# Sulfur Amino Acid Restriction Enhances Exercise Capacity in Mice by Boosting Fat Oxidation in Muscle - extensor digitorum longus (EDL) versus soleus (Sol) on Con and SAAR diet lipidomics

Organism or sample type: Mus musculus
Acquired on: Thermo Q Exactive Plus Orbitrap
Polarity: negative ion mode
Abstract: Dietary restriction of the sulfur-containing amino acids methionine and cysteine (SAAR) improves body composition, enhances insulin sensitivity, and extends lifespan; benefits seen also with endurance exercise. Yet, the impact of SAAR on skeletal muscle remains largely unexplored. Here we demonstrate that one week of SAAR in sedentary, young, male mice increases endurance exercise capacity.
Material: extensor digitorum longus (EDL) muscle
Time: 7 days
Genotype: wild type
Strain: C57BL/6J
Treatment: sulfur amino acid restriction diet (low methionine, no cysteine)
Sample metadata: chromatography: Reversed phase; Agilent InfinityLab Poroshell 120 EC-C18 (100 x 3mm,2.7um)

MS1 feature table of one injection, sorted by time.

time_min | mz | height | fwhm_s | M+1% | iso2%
15.49 | 722.526 | 2.1e5 | 10 | - | -
15.49 | 763.717 | 2.0e5 | 11 | 44 | -
15.49 | 640.552 | 1.9e5 | 10 | - | -
15.49 | 858.721 | 1.8e5 | 7 | - | -
15.49 | 600.982 | 1.7e5 | 10 | - | -
15.49 | 652.529 | 1.5e5 | 13 | - | -
15.49 | 696.579 | 1.5e5 | 7 | - | -
15.49 | 627.018 | 1.4e5 | 8 | - | -
15.49 | 846.794 | 1.4e5 | 8 | - | -
15.49 | 954.643 | 1.3e5 | 13 | - | -
15.49 | 692.602 | 1.2e5 | 7 | - | -
15.49 | 692.480 | 1.0e5 | 6 | - | -
15.49 | 694.602 | 1.0e5 | 7 | - | -
15.52 | 932.318 | 7.3e5 | 11 | 35 | -
15.52 | 714.545 | 6.8e5 | 11 | 48 | 16
15.52 | 986.770 | 4.5e5 | 10 | 51 | 22
15.52 | 876.574 | 2.2e5 | 15 | 61 | -
15.52 | 688.554 | 1.6e5 | 8 | - | -
15.52 | 804.615 | 1.5e5 | 17 | - | -
15.52 | 592.530 | 1.4e5 | 14 | - | -
15.52 | 805.616 | 1.3e5 | 22 | - | -
15.52 | 668.582 | 1.1e5 | 7 | - | -
15.52 | 733.497 | 9.9e4 | 6 | - | -
15.54 | 946.916 | 1.7e5 | 6 | 59 | -
15.54 | 799.566 | 1.6e5 | 7 | - | -
15.56 | 517.405 | 4.9e5 | 14 | 44 | -
15.56 | 627.304 | 3.1e5 | 8 | 48 | -
15.56 | 567.282 | 2.6e5 | 6 | - | -
15.56 | 521.494 | 1.1e5 | 20 | - | -
15.56 | 656.528 | 1.1e5 | 10 | - | -
15.59 | 866.673 | 4.9e5 | 13 | 55 | -
15.59 | 806.629 | 2.1e5 | 10 | 56 | -
15.59 | 940.565 | 1.9e5 | 13 | 57 | -
15.61 | 860.640 | 3.9e5 | 13 | - | -
15.61 | 773.534 | 2.1e5 | 18 | - | -
15.61 | 922.652 | 1.3e5 | 13 | - | -
15.61 | 827.726 | 1.3e5 | 6 | - | -
15.63 | 748.387 | 5.5e5 | 10 | 39 | -
15.63 | 841.628 | 3.4e5 | 224 | - | -
15.63 | 481.427 | 2.7e5 | 10 | - | -
15.63 | 861.540 | 2.3e5 | 13 | 52 | -
15.63 | 872.544 | 1.4e5 | 22 | - | -
15.63 | 709.564 | 1.3e5 | 7 | - | -
15.66 | 842.631 | 7.3e5 | 10 | 39 | -
15.66 | 675.561 | 6.6e5 | 10 | 51 | 34
15.66 | 701.614 | 6.4e5 | 21 | 36 | -
15.66 | 834.525 | 4.3e5 | 18 | 55 | -
15.66 | 733.566 | 3.3e5 | 13 | 53 | -
15.66 | 965.760 | 3.3e5 | 21 | - | -
15.66 | 979.701 | 2.6e5 | 8 | - | -
15.66 | 698.606 | 2.4e5 | 15 | - | -
15.66 | 491.484 | 2.2e5 | 10 | - | -
15.66 | 287.114 | 2.1e5 | 17 | - | -
15.66 | 255.088 | 2.0e5 | 13 | - | -
15.66 | 659.551 | 1.9e5 | 15 | - | -
15.66 | 869.645 | 1.7e5 | 6 | - | -
15.66 | 255.822 | 1.6e5 | 8 | - | -
15.66 | 243.088 | 1.6e5 | 14 | - | -
15.66 | 722.503 | 1.5e5 | 6 | - | -
15.66 | 407.188 | 1.4e5 | 21 | - | -
15.66 | 393.172 | 1.3e5 | 19 | - | -
15.66 | 794.689 | 1.3e5 | 8 | - | -
15.66 | 852.574 | 1.2e5 | 6 | - | -
15.68 | 337.237 | 7.2e5 | 10 | - | -
15.68 | 700.617 | 6.1e5 | 10 | - | -
15.68 | 309.175 | 5.9e5 | 11 | - | -
15.68 | 645.469 | 5.6e5 | 10 | 50 | 45
15.68 | 365.268 | 5.5e5 | 10 | 25 | -
15.68 | 672.488 | 5.3e5 | 11 | 44 | -
15.68 | 615.443 | 5.0e5 | 7 | 38 | -
15.68 | 753.569 | 4.7e5 | 10 | - | -
15.68 | 864.577 | 4.5e5 | 89 | - | -
15.68 | 669.515 | 4.5e5 | 8 | 40 | -
15.68 | 571.498 | 4.5e5 | 11 | - | -
15.68 | 285.207 | 4.2e5 | 13 | - | -
15.68 | 333.156 | 4.2e5 | 13 | - | -
15.68 | 215.093 | 4.2e5 | 13 | - | -
15.68 | 245.103 | 4.1e5 | 14 | - | -
15.68 | 236.106 | 3.7e5 | 17 | - | -
15.68 | 463.284 | 3.5e5 | 11 | - | -
15.68 | 204.904 | 3.4e5 | 11 | - | -
15.68 | 997.763 | 3.4e5 | 13 | 57 | -
15.68 | 309.102 | 3.3e5 | 19 | - | -
15.68 | 249.150 | 3.2e5 | 8 | - | -
15.68 | 808.280 | 3.2e5 | 13 | - | -
15.68 | 397.227 | 3.2e5 | 10 | - | -
15.68 | 499.308 | 3.1e5 | 7 | - | -
15.68 | 201.113 | 3.1e5 | 13 | - | -
15.68 | 243.160 | 3.0e5 | 13 | - | -
15.68 | 201.077 | 3.0e5 | 11 | - | -
15.68 | 215.129 | 3.0e5 | 11 | - | -
15.68 | 900.573 | 3.0e5 | 11 | - | -
15.68 | 229.108 | 2.9e5 | 13 | - | -
15.68 | 279.164 | 2.9e5 | 10 | - | -
15.68 | 453.205 | 2.8e5 | 8 | - | -
15.68 | 257.140 | 2.8e5 | 14 | - | -
15.68 | 678.498 | 2.8e5 | 8 | - | -
15.68 | 231.087 | 2.5e5 | 17 | - | -
15.68 | 281.176 | 2.5e5 | 13 | - | -
15.68 | 271.119 | 2.5e5 | 15 | - | -
